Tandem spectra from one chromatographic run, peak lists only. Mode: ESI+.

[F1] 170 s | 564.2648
#mass,Intensity
86.0490,110
120.0405,282
132.0277,524
177.0719,188
201.0965,1000
229.0950,402
229.1305,229
286.1219,580
287.1243,110
405.2041,246

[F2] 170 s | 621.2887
#mass,Intensity
132.0282,175
393.9610,204
413.9684,138
415.9635,123
455.9795,159
462.2271,136
475.9889,218
477.9836,377
540.0033,1000
558.0131,329

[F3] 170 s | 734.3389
#mass,Intensity
132.0275,279
171.0456,224
286.0852,531
371.1827,518
399.1768,524
456.2065,299
575.2804,454
603.2764,569
604.2801,239
734.3381,1000

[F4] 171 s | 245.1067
#mass,Intensity
70.0134,161
98.0149,59
103.0103,73
120.0406,464
153.0318,118
154.0399,1000
155.0428,52
172.0811,126
217.1084,73
245.1066,88

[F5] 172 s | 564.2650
#mass,Intensity
86.0484,138
120.0402,315
132.0277,489
177.0720,193
201.0965,1000
229.0951,586
229.1309,246
237.0988,113
286.1219,709
405.2022,178

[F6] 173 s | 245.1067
#mass,Intensity
70.0135,205
98.0145,85
103.0096,70
120.0407,460
153.0331,115
154.0395,1000
155.0430,93
172.0814,130
217.1100,95
245.1065,71

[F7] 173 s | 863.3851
#mass,Intensity
132.0277,279
351.1151,273
397.1263,651
482.2171,522
510.2140,456
528.2253,268
567.2372,614
732.3196,417
733.3269,253
863.3845,1000

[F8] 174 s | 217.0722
#mass,Intensity
98.9306,203
116.9453,129
118.0241,341
130.0271,1000
132.9200,102
134.9602,81
150.9351,165
156.0340,70
157.0424,720
158.0264,136

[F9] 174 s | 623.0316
#mass,Intensity
393.9603,114
413.9672,94
415.9633,89
455.9796,108
475.9879,166
477.9842,296
540.0033,746
541.0071,78
558.0129,275
623.0324,1000

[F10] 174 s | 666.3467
#mass,Intensity
132.0277,213
169.1018,130
266.0937,194
337.1728,577
338.1763,135
365.1702,440
394.1998,202
422.1950,1000
423.1991,241
535.2847,128

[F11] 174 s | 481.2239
#mass,Intensity
86.0486,225
120.0411,261
155.0835,111
166.0544,576
201.0964,1000
202.0986,108
207.0859,170
229.0944,236
253.0972,415
316.1338,79

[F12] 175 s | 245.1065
#mass,Intensity
70.0132,138
98.0153,231
103.0104,79
120.0405,731
121.0425,58
153.0315,101
154.0397,1000
172.0812,169
217.1087,66
245.1071,111

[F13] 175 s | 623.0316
#mass,Intensity
393.9600,140
413.9677,95
415.9646,103
455.9813,126
475.9873,154
477.9827,310
540.0025,775
541.0073,90
558.0146,271
623.0325,1000

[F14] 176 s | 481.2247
#mass,Intensity
86.0484,238
120.0409,249
166.0546,503
167.0586,97
201.0967,1000
202.0986,131
207.0870,183
229.0946,216
239.0571,112
253.0979,410

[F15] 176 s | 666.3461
#mass,Intensity
86.0489,200
132.0274,242
189.0582,186
229.1314,238
266.0939,188
319.0822,184
337.1743,606
365.1719,344
422.1959,1000
423.1989,255

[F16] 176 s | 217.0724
#mass,Intensity
90.9022,146
98.9310,650
116.9453,535
118.0246,405
130.0274,789
132.9212,281
134.9597,301
150.9346,479
157.0430,1000
158.0280,267

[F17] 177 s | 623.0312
#mass,Intensity
331.9392,86
393.9599,154
413.9683,91
415.9640,111
455.9803,135
475.9867,168
477.9834,316
540.0031,797
558.0139,277
623.0320,1000

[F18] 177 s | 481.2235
#mass,Intensity
86.0490,242
110.0291,182
120.0408,408
136.0387,178
166.0551,689
201.0968,1000
207.0859,188
229.0945,316
239.0553,200
253.0956,390

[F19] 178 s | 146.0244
#mass,Intensity
91.0081,1000
92.0114,107
117.0168,717
118.0242,640
119.0286,39
128.0123,40

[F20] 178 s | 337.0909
#mass,Intensity
84.0326,546
100.9984,255
110.0289,151
127.0188,307
130.0483,356
147.0773,144
161.0127,829
170.9975,271
189.0115,1000
335.1320,132

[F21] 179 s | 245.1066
#mass,Intensity
70.0136,117
98.0149,201
103.0102,89
120.0407,854
121.0437,62
153.0310,108
154.0397,1000
172.0814,113
217.1082,71
245.1072,96

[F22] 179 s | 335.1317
#mass,Intensity
84.0328,560
100.9978,250
127.0188,221
130.0482,397
147.0779,136
149.0256,108
161.0132,754
170.9997,230
189.0117,1000
272.0941,122

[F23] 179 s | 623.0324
#mass,Intensity
393.9602,176
413.9684,97
415.9631,102
455.9810,142
475.9878,149
477.9837,334
540.0023,810
541.0063,102
558.0148,281
623.0326,1000

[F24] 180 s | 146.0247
#mass,Intensity
64.9839,99
88.9931,132
89.9955,83
91.0084,1000
96.9616,74
98.9593,74
117.0169,831
118.0247,410
128.0091,76
144.0097,91

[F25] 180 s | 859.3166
#mass,Intensity
112.0075,219
138.0185,172
168.0340,296
189.0573,124
204.0595,172
274.0844,1000
275.0871,113
366.1270,290
477.1753,109
639.2375,408

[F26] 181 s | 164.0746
#mass,Intensity
79.0047,102
103.0105,202
105.0012,45
105.0268,1000
106.0306,76

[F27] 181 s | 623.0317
#mass,Intensity
331.9395,78
393.9608,151
413.9671,102
415.9643,100
455.9800,139
475.9887,171
477.9834,277
540.0039,765
558.0149,259
623.0329,1000

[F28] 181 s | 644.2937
#mass,Intensity
86.0487,237
136.0383,648
166.0546,217
201.0958,469
251.0818,500
253.0971,496
279.0793,1000
392.1731,176
479.2087,183
644.2920,198

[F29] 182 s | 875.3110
#mass,Intensity
112.0087,198
138.0178,203
168.0344,362
186.0485,96
204.0592,112
274.0845,1000
275.0890,144
366.1272,276
639.2364,348
640.2397,109

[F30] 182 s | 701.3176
#mass,Intensity
136.0389,192
193.0676,426
201.0958,259
207.0864,143
221.0677,403
253.0967,260
279.0790,150
336.1053,1000
337.1083,138
536.2307,162

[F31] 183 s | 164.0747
#mass,Intensity
79.0047,117
103.0104,199
104.0148,31
105.0011,47
105.0266,1000
106.0297,66

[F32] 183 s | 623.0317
#mass,Intensity
331.9392,93
393.9614,144
413.9669,124
415.9633,110
455.9799,136
475.9871,161
477.9836,263
540.0027,799
558.0146,266
623.0325,1000

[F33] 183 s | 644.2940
#mass,Intensity
86.0489,308
136.0389,600
166.0535,203
201.0957,413
229.0955,169
251.0817,365
253.0972,521
279.0786,1000
392.1700,255
644.2913,232

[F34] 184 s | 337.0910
#mass,Intensity
70.0138,128
84.0324,298
110.0295,1000
120.0406,815
130.0482,184
147.0780,224
155.0578,116
244.1442,335
266.1407,135
337.0923,174

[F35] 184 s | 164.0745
#mass,Intensity
79.0045,143
95.0060,34
103.0102,220
105.0017,79
105.0268,1000
106.0297,74

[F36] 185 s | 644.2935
#mass,Intensity
86.0493,219
120.0406,248
136.0383,535
199.0815,219
201.0963,370
207.0883,244
229.0961,236
253.0987,456
279.0794,1000
316.1350,236

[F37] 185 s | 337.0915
#mass,Intensity
70.0125,250
84.0333,242
86.0501,182
110.0288,1000
120.0399,689
129.0632,299
147.0773,311
244.1438,436
266.1424,151
337.0884,157

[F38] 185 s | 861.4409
#mass,Intensity
136.0389,247
171.0446,206
199.0817,204
201.0956,234
447.1736,190
589.2950,250
617.2903,304
702.3744,189
730.3807,389
861.4417,1000

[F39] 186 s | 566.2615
#mass,Intensity
110.0288,301
120.0406,938
132.0277,952
155.0840,775
173.0609,266
203.0945,1000
231.0928,500
279.1139,346
288.1190,535
407.2000,271

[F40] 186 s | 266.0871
#mass,Intensity
134.0088,259
152.0226,54
164.9901,116
166.9929,39
182.0199,1000
183.0220,61
231.0468,34
248.0752,50
266.0886,53

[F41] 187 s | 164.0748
#mass,Intensity
76.9859,32
79.0053,148
103.0104,265
104.9991,85
105.0272,1000
106.0309,178
120.0409,32
140.9766,51
143.0372,63
144.0473,44

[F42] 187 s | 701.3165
#mass,Intensity
86.0486,266
120.0407,372
136.0388,412
193.0691,609
201.0965,1000
221.0671,614
229.0956,272
253.0984,444
336.1037,710
421.2000,384

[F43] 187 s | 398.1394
#mass,Intensity
158.9413,296
176.9538,704
182.0201,1000
202.9748,200
211.0817,168
226.9759,222
244.9880,708
248.0720,214
263.0614,144
266.0884,573

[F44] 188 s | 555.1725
#mass,Intensity
124.9515,232
142.9659,410
160.9796,527
178.9926,499
211.0019,137
229.0148,374
247.0274,1000
265.0395,97
315.0598,436
383.0914,98

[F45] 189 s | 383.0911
#mass,Intensity
84.0331,37
110.0288,34
124.9516,572
142.9658,814
160.9793,1000
178.9928,845
179.9969,40
197.0052,38
229.0148,101
247.0271,157

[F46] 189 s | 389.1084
#mass,Intensity
68.9809,80
70.0136,74
110.0300,81
130.9698,1000
148.9884,207
215.0244,83
217.0205,762
218.0236,94
233.0370,182
304.1064,185

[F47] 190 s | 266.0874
#mass,Intensity
134.0086,244
152.0231,32
164.9906,161
182.0202,1000
183.0219,65
184.0162,32
219.0332,54
231.0486,32
248.0752,65
266.0897,66

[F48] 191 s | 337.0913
#mass,Intensity
70.0132,280
84.0315,226
110.0293,1000
111.0325,131
120.0412,123
129.0638,219
130.0480,196
147.0785,139
244.1426,226
337.0931,194

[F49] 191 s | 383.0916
#mass,Intensity
110.0294,177
120.0403,85
124.9513,731
142.9656,859
160.9797,1000
178.9923,926
179.9967,75
182.0198,132
229.0163,123
247.0264,194

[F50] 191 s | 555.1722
#mass,Intensity
120.0398,91
124.9527,266
142.9654,467
160.9794,581
178.9926,465
211.0033,143
229.0140,438
247.0279,1000
248.0290,98
315.0603,506

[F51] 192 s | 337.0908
#mass,Intensity
70.0121,304
84.0317,316
110.0287,1000
120.0413,312
129.0633,208
147.0777,283
244.1454,306
266.1409,227
292.9706,246
337.0909,441

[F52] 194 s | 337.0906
#mass,Intensity
70.0130,304
84.0316,259
102.0114,133
110.0286,1000
120.0409,973
129.0632,200
177.0735,371
244.1441,470
292.9669,144
337.0898,234

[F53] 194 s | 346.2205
#mass,Intensity
70.0137,81
74.0107,58
84.0343,92
86.0488,219
91.0094,67
110.0282,154
120.0403,128
142.0856,86
187.1151,1000
188.1207,66

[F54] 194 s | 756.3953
#mass,Intensity
86.0495,290
199.0835,265
229.0956,1000
261.1027,772
286.1199,288
358.1674,325
443.2597,492
471.2549,273
528.2830,278
756.3992,302

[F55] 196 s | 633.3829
#mass,Intensity
86.0488,818
187.1154,771
201.0970,707
215.1137,619
245.1642,724
258.0877,884
284.1426,552
371.1819,919
389.1939,604
633.3831,1000

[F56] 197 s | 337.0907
#mass,Intensity
70.0142,152
84.0318,335
110.0295,1000
120.0397,308
129.0643,303
130.0468,145
147.0779,266
217.1073,162
244.1440,357
292.9697,227

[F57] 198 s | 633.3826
#mass,Intensity
86.0487,840
187.1155,893
201.0971,649
215.1134,570
245.1644,815
258.0875,848
284.1428,558
371.1828,979
389.1924,511
633.3839,1000

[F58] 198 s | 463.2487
#mass,Intensity
86.0492,99
110.0293,31
116.0294,167
120.0408,153
162.0589,81
207.0864,1000
208.0897,140
229.1308,50
235.0854,299
236.0889,57

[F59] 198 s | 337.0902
#mass,Intensity
70.0134,238
84.0326,254
110.0285,1000
120.0398,227
129.0647,197
130.0494,229
147.0770,156
244.1454,346
292.9688,147
337.0898,285

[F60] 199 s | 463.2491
#mass,Intensity
86.0489,145
116.0298,137
120.0406,245
162.0584,78
207.0867,1000
208.0899,139
229.1312,34
233.1414,52
235.0852,250
236.0862,41

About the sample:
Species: Photobacterium galatheae
Mass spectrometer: impact HD
Preparation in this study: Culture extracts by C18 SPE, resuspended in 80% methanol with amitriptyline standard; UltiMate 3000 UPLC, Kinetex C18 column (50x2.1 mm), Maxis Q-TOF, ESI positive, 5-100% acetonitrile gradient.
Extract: methanol
Strain: DSM 100496
Setting: growth temperature 28 C
Medium: DSMZ medium 514
Data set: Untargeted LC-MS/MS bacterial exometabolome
